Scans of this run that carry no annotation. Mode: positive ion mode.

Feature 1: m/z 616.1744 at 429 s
122.064(159)
140.028(172)
146.091(236)
147.113(202)
163.030(150)
175.129(147)
177.111(233)
188.103(143)
236.117(195)
241.109(145)
262.126(150)
275.081(143)
289.937(143)
299.143(152)
327.952(152)
399.697(181)
401.346(285)
455.978(188)
485.124(159)
488.956(156)
498.143(528)
499.150(272)
510.465(156)
511.936(202)
518.246(172)
521.304(147)
555.156(311)
557.164(4209)
558.169(1799)
559.172(374)
560.827(208)
569.333(163)
598.167(193)
613.110(154)
614.180(598)
616.176(10000)

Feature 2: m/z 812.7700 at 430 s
119.050(2212)
120.079(4900)
127.086(1389)
129.103(10000)
131.082(1591)
136.074(7441)
139.088(1737)
191.114(2542)
197.134(1591)
201.120(2815)
229.111(1499)
240.092(1444)
254.152(2065)
255.145(2578)
292.125(1517)
298.141(1481)
307.126(1792)
308.153(1536)
324.128(2303)
326.159(1426)
344.161(1444)
354.207(1774)
374.172(1902)
385.269(2468)
403.209(1426)
422.236(1389)
454.231(1719)
454.261(1755)
484.182(1462)
499.288(1627)
528.280(1407)
583.296(1792)
650.575(1481)
722.378(1847)
736.925(1444)
783.379(1682)

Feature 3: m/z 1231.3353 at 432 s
120.085(608)
126.057(875)
183.152(935)
195.072(639)
198.120(760)
278.079(525)
356.117(563)
357.138(601)
357.214(563)
462.253(555)
496.122(563)
498.149(1240)
571.176(1635)
572.176(966)
584.799(547)
597.168(570)
613.162(912)
615.164(10000)
616.174(4783)
617.171(1377)
618.175(563)
621.396(555)
649.276(532)
728.698(540)
747.725(563)
912.801(540)
934.880(540)
955.505(563)
966.029(532)
1137.566(532)
1145.938(623)
1169.803(547)
1192.827(586)
1220.409(616)
1229.349(768)
1231.346(4023)

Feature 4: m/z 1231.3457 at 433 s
110.078(604)
126.060(1027)
127.061(640)
204.086(892)
239.145(612)
240.095(1027)
244.132(1153)
257.129(820)
271.128(622)
279.110(649)
298.200(649)
317.130(640)
357.140(1423)
498.147(991)
555.142(640)
569.179(901)
571.174(3757)
571.309(982)
572.179(1333)
613.175(1432)
613.948(658)
614.176(676)
615.168(10000)
616.172(6514)
617.167(2729)
618.167(856)
622.016(1036)
659.248(685)
739.115(739)
852.919(612)
938.846(658)
1171.287(685)
1213.317(622)
1228.341(676)
1229.338(676)
1231.349(3704)

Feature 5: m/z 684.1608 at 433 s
88.963(1306)
102.068(1306)
159.093(2052)
237.869(1288)
258.165(1381)
419.229(1493)
420.818(1306)
439.411(1362)
441.951(1250)
486.863(1288)
498.153(1903)
521.136(8208)
522.135(3806)
523.149(2201)
540.148(1660)
556.983(1455)
557.021(1268)
569.362(1493)
579.150(1885)
593.176(1306)
594.161(4329)
595.173(1996)
611.740(1288)
612.189(1549)
616.170(1698)
621.952(1642)
622.029(8433)
623.035(2015)
625.675(1473)
626.139(1903)
638.153(3508)
640.255(1288)
656.166(10000)
657.164(5298)
658.170(1680)
664.367(1680)

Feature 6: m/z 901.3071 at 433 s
129.102(1176)
136.076(652)
143.116(652)
185.093(604)
186.126(596)
199.106(709)
229.126(886)
237.118(991)
244.097(564)
244.160(564)
246.123(805)
303.094(676)
346.149(660)
385.259(717)
474.788(668)
550.842(644)
551.305(596)
598.780(564)
614.175(862)
615.176(732)
616.176(10000)
617.177(4548)
618.830(652)
626.681(781)
632.849(692)
634.172(717)
697.062(644)
706.658(588)
743.400(773)
759.412(837)
772.427(620)
804.942(588)
811.160(612)
895.528(564)
899.227(612)
899.717(717)

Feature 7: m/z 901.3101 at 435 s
102.053(1179)
110.071(1057)
129.105(1312)
136.077(1847)
171.112(911)
207.133(875)
209.102(1142)
256.958(826)
277.890(839)
356.232(826)
401.170(1057)
403.138(851)
417.135(826)
474.285(875)
506.130(948)
520.260(899)
578.066(839)
608.000(851)
614.182(1033)
616.177(10000)
617.177(7544)
618.174(1798)
630.983(851)
634.209(826)
670.337(996)
671.388(923)
703.007(826)
746.883(899)
816.764(984)
852.100(911)
853.108(984)
859.477(936)
870.105(899)
874.366(1069)
882.465(862)
899.430(875)

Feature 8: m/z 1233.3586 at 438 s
107.052(941)
136.083(954)
154.164(980)
158.967(1346)
204.083(1190)
230.164(902)
246.099(1216)
257.156(915)
272.112(928)
274.154(1006)
341.151(902)
465.700(994)
471.723(1006)
473.241(1006)
498.147(1229)
543.130(1098)
571.176(2183)
572.177(915)
613.158(928)
615.169(10000)
616.171(9346)
617.176(2666)
618.176(1451)
623.124(994)
679.411(941)
817.959(1098)
914.029(967)
948.364(1033)
968.214(1059)
999.488(1072)
1184.422(1020)
1208.849(1046)
1226.905(1151)
1230.219(1059)
1231.340(4666)
1233.352(1896)

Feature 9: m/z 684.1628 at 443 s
104.060(917)
146.089(917)
174.072(903)
190.123(1149)
192.070(903)
212.913(862)
226.157(821)
254.138(903)
262.117(1108)
262.929(917)
276.165(903)
287.956(903)
298.166(1464)
304.975(875)
332.167(944)
339.164(930)
343.208(1669)
347.413(1039)
481.827(889)
482.202(1039)
491.238(889)
515.965(821)
521.128(1929)
522.132(1218)
594.167(1587)
612.161(1039)
612.814(875)
621.000(834)
622.025(10000)
623.032(1750)
628.681(834)
638.165(1190)
639.158(1067)
656.172(3516)
657.173(1614)
684.171(903)

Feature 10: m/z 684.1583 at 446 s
110.075(1127)
121.085(1091)
133.087(1509)
135.004(1127)
149.009(1127)
155.099(1327)
172.121(1091)
205.019(1182)
211.145(1127)
228.110(1091)
350.896(1273)
376.999(1109)
393.878(1127)
444.281(1364)
448.220(1146)
452.003(1292)
461.424(1455)
482.561(1109)
518.754(1509)
521.128(1746)
521.864(1200)
569.599(1509)
584.626(1382)
594.167(1472)
594.964(1237)
599.151(1182)
612.187(1182)
614.183(1619)
622.022(10000)
623.030(1327)
624.043(1109)
638.137(1218)
656.154(3528)
657.182(2273)
657.382(1109)
681.363(1455)

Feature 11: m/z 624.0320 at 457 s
393.972(350)
475.992(385)
477.988(735)
540.004(1400)
558.015(574)
622.029(10000)
624.034(317)

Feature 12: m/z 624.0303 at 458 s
393.969(333)
455.985(315)
475.992(400)
477.988(513)
540.004(1209)
558.015(581)
622.029(10000)

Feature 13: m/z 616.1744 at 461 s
101.936(141)
102.067(177)
133.105(145)
192.965(179)
336.969(145)
338.161(145)
366.166(152)
372.434(162)
404.666(150)
460.816(166)
461.842(185)
478.843(150)
489.154(160)
497.158(181)
498.151(364)
499.155(164)
500.147(215)
538.890(139)
539.997(160)
544.141(166)
555.164(327)
556.166(166)
557.160(4578)
557.862(171)
558.163(1919)
559.166(404)
570.180(147)
601.162(143)
614.180(674)
616.175(10000)

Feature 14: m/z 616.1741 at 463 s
129.108(273)
131.065(184)
160.091(160)
196.079(156)
312.771(164)
390.256(154)
415.967(192)
425.214(236)
453.226(154)
476.247(160)
485.126(169)
498.150(666)
499.146(301)
501.904(156)
555.172(368)
556.171(288)
556.809(166)
557.160(5093)
558.165(2136)
598.157(169)
614.181(887)
616.175(10000)

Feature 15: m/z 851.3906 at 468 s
114.104(575)
120.080(1428)
129.102(1724)
136.076(624)
143.116(649)
147.079(698)
159.091(961)
183.146(649)
233.136(624)
255.133(591)
261.119(797)
281.151(583)
292.135(804)
334.078(566)
437.190(10000)
438.200(3054)
439.197(673)
449.189(599)
455.182(591)
527.297(657)
536.606(599)
541.249(566)
546.266(583)
559.457(575)
571.996(575)
604.800(591)
610.309(690)
618.325(575)
644.006(764)
658.319(771)
685.134(599)
687.747(608)
706.273(665)
713.186(608)
756.065(566)
835.837(657)

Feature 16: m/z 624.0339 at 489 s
393.969(359)
475.992(349)
477.988(558)
540.005(1388)
558.018(475)
622.028(10000)
624.032(344)

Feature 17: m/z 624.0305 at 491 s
393.969(331)
475.992(304)
477.989(530)
540.005(1632)
558.016(480)
622.029(10000)
624.033(370)

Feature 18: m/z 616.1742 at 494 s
144.075(518)
146.091(505)
151.015(395)
169.078(414)
169.101(453)
175.087(499)
188.119(434)
197.873(395)
236.031(395)
262.017(388)
344.035(440)
375.305(395)
377.189(388)
390.964(421)
393.973(408)
401.035(388)
427.092(402)
434.905(382)
458.905(402)
475.973(609)
498.150(505)
499.154(544)
515.559(388)
527.763(395)
540.018(447)
543.149(414)
555.174(453)
556.165(602)
557.165(4541)
557.914(466)
558.164(1898)
559.164(784)
562.884(388)
601.155(440)
614.159(466)
616.175(10000)

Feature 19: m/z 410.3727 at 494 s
91.063(1483)
107.088(2338)
109.100(2472)
114.094(1461)
119.958(1371)
124.082(1438)
135.114(2202)
142.125(1371)
149.096(1505)
152.147(1775)
156.137(1326)
161.133(1438)
168.142(1326)
213.976(1505)
223.963(1483)
226.214(1641)
232.859(1326)
243.973(1617)
249.114(1910)
256.818(1304)
289.817(1326)
321.363(1730)
322.328(1641)
331.294(2135)
333.320(3010)
337.197(2135)
338.337(4202)
339.348(1528)
348.325(2157)
350.332(2224)
357.237(1304)
358.308(2698)
371.264(1349)
376.321(10000)
377.322(4875)
393.336(1843)

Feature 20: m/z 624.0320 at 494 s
393.970(365)
455.987(302)
475.993(400)
477.988(582)
540.003(1523)
558.016(381)
622.029(10000)

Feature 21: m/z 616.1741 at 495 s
102.069(504)
110.072(854)
141.104(573)
161.067(564)
169.958(615)
179.105(513)
183.058(709)
215.140(496)
220.941(538)
232.128(530)
244.160(590)
262.165(641)
274.913(521)
277.095(547)
290.912(538)
326.893(496)
335.910(496)
337.269(641)
379.907(590)
389.930(573)
396.061(496)
404.790(504)
434.365(709)
436.234(573)
444.885(555)
455.955(513)
470.462(555)
484.149(521)
487.997(547)
498.152(1384)
514.759(598)
521.945(504)
557.157(3684)
558.161(3052)
614.184(1248)
616.175(10000)

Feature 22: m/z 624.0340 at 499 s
475.991(311)
477.989(617)
540.006(1337)
558.015(480)
622.028(10000)

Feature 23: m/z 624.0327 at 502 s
393.970(375)
475.994(508)
477.988(507)
540.004(1357)
558.016(450)
622.029(10000)

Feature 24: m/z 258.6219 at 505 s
110.978(954)
115.024(991)
118.923(5356)
120.928(972)
130.067(1101)
135.062(991)
136.931(10000)
140.989(972)
143.999(1229)
150.102(972)
153.020(1101)
154.942(3926)
155.938(954)
162.949(826)
172.038(862)
172.952(1578)
174.903(881)
174.942(862)
176.930(954)
177.097(881)
182.985(1156)
183.909(1027)
185.053(954)
188.076(991)
188.125(936)
192.957(2349)
196.046(1138)
210.934(1156)
210.969(1725)
210.997(826)
212.025(1046)
218.104(844)
225.840(954)
236.117(844)
240.100(936)
248.102(1101)

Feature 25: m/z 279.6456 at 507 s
104.108(4028)
109.106(629)
112.991(2336)
118.922(2434)
123.015(980)
124.999(3137)
125.029(662)
131.000(1666)
133.064(695)
135.921(923)
136.931(4412)
139.025(645)
154.941(1226)
156.891(866)
158.040(613)
162.947(4739)
166.062(1772)
167.046(605)
167.069(817)
172.953(654)
178.938(1046)
180.956(2288)
181.026(695)
183.063(980)
184.073(10000)
185.073(1438)
192.955(2369)
198.968(2476)
210.966(1127)
212.976(907)
216.975(1259)
222.016(980)
236.981(743)
240.096(1487)
254.993(817)
255.025(596)

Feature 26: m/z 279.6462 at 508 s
98.984(971)
104.107(3386)
105.868(620)
112.991(4023)
113.994(870)
118.921(1823)
121.024(1055)
125.000(2498)
135.928(1481)
136.932(4182)
137.000(1499)
139.031(1064)
152.044(638)
154.939(721)
156.944(1091)
158.035(648)
162.948(5088)
163.020(1055)
164.944(795)
166.063(1675)
166.086(1184)
180.957(3303)
181.026(712)
181.973(638)
184.071(10000)
185.050(666)
192.957(1481)
194.930(620)
198.967(1730)
206.086(666)
208.008(879)
210.967(1285)
216.933(925)
226.023(721)
240.032(842)
240.104(1277)

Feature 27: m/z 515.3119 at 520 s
104.108(5078)
105.111(437)
146.982(1982)
162.946(699)
180.956(501)
181.028(388)
184.074(878)
198.967(347)
212.051(301)
313.272(3027)
314.274(488)
316.951(305)
415.220(451)
419.183(367)
449.195(344)
459.247(10000)
460.252(1239)
478.258(627)
478.328(1534)
479.329(404)
485.776(500)
515.306(536)

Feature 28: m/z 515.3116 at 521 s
104.108(4883)
105.112(321)
146.982(2372)
162.947(730)
163.014(314)
180.958(378)
184.073(729)
192.957(321)
240.098(662)
313.271(2974)
314.278(527)
316.945(330)
415.221(407)
431.186(382)
437.197(324)
449.196(313)
459.246(10000)
460.252(1041)
478.255(362)
478.326(1349)
479.329(333)
515.307(647)

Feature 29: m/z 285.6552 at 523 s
104.108(3430)
105.115(1030)
112.991(2551)
118.918(2888)
130.026(1149)
136.012(1098)
136.931(10000)
154.941(3867)
158.038(1166)
162.948(3750)
166.058(1504)
172.950(1047)
173.044(1166)
180.958(2905)
181.017(1047)
184.074(6621)
184.142(997)
185.072(1064)
192.956(3699)
194.994(1098)
199.002(1064)
201.057(1014)
208.003(1267)
210.965(2686)
216.992(1014)
222.025(997)
224.004(1030)
226.022(980)
228.983(1926)
240.100(1757)
245.075(946)
247.107(1047)
248.972(1182)
249.856(1098)
254.984(1149)
258.033(1064)

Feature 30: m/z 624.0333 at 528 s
393.968(334)
475.992(315)
477.988(502)
540.005(1252)
558.016(466)
622.029(10000)

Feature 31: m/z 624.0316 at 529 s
393.968(375)
413.976(306)
477.987(618)
540.006(1150)
558.016(484)
622.029(10000)

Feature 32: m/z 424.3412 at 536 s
95.092(484)
109.100(1016)
112.121(492)
115.116(557)
124.990(525)
125.094(533)
129.078(672)
133.103(525)
135.117(492)
137.135(475)
144.100(1459)
147.117(885)
151.110(508)
152.154(484)
157.050(484)
158.038(1131)
165.087(557)
175.146(910)
179.187(516)
184.071(631)
185.075(492)
192.957(484)
193.995(508)
225.125(869)
234.978(664)
235.045(525)
240.103(590)
245.226(721)
255.153(484)
255.178(549)
263.228(574)
268.157(500)
332.226(705)
365.281(672)
373.953(500)
424.341(10000)

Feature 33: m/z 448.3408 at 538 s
95.085(1111)
104.110(1130)
105.073(2358)
107.088(1560)
108.091(2067)
109.098(1130)
115.035(1169)
119.085(1910)
133.099(1111)
144.100(1735)
145.106(2125)
147.113(1130)
148.119(1092)
154.946(1092)
157.049(1989)
158.998(1111)
161.097(1111)
175.166(1248)
184.072(1384)
189.040(1169)
200.152(1248)
202.173(1111)
214.154(1248)
253.936(1306)
263.123(1169)
268.115(1228)
270.221(1189)
306.154(1267)
313.916(1248)
316.064(1150)
319.195(1287)
320.142(1169)
335.236(1384)
342.350(1189)
409.098(1189)
448.341(10000)

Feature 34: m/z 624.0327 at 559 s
393.971(401)
475.995(366)
477.989(582)
540.004(1334)
558.016(501)
622.029(10000)

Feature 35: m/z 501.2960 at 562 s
99.018(518)
120.969(842)
124.999(526)
136.930(1956)
145.995(719)
164.010(765)
178.937(533)
181.036(533)
184.075(1121)
192.957(1569)
195.001(3013)
210.969(819)
234.901(657)
252.918(935)
263.750(634)
290.933(1036)
308.946(950)
315.968(680)
326.953(989)
333.995(750)
341.301(5425)
342.301(595)
346.954(935)
363.284(765)
381.298(572)
443.257(1692)
444.251(556)
459.219(1622)
460.218(897)
460.229(726)
461.261(10000)
462.260(626)
477.226(3022)
478.228(912)
495.229(927)
495.284(912)

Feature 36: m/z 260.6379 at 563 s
77.070(800)
92.903(618)
102.929(875)
110.973(800)
117.959(1071)
118.920(3499)
119.958(800)
120.934(754)
121.072(1161)
121.092(754)
133.000(663)
136.931(10000)
138.922(663)
138.980(724)
139.930(739)
149.009(709)
154.943(4177)
161.108(634)
161.965(618)
162.947(875)
174.945(679)
176.957(663)
179.974(966)
187.081(875)
192.957(1041)
193.976(634)
194.869(890)
199.863(603)
212.881(769)
212.974(724)
215.023(663)
216.983(875)
228.979(603)
230.110(829)
245.150(769)
255.999(603)

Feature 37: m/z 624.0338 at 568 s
393.972(401)
455.986(310)
477.989(623)
540.005(1276)
558.014(464)
622.029(10000)
624.033(390)

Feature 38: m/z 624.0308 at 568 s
393.968(411)
477.988(496)
540.006(1399)
558.018(427)
622.029(10000)

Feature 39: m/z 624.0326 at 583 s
393.970(379)
455.985(371)
475.992(427)
477.989(622)
540.005(1453)
558.015(506)
622.029(10000)

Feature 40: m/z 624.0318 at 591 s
393.971(361)
475.991(348)
477.987(602)
540.005(1288)
558.015(455)
622.029(10000)

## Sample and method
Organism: Homo sapiens
Instrument: maXis
This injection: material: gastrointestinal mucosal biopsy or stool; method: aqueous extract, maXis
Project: Human dataset
Repository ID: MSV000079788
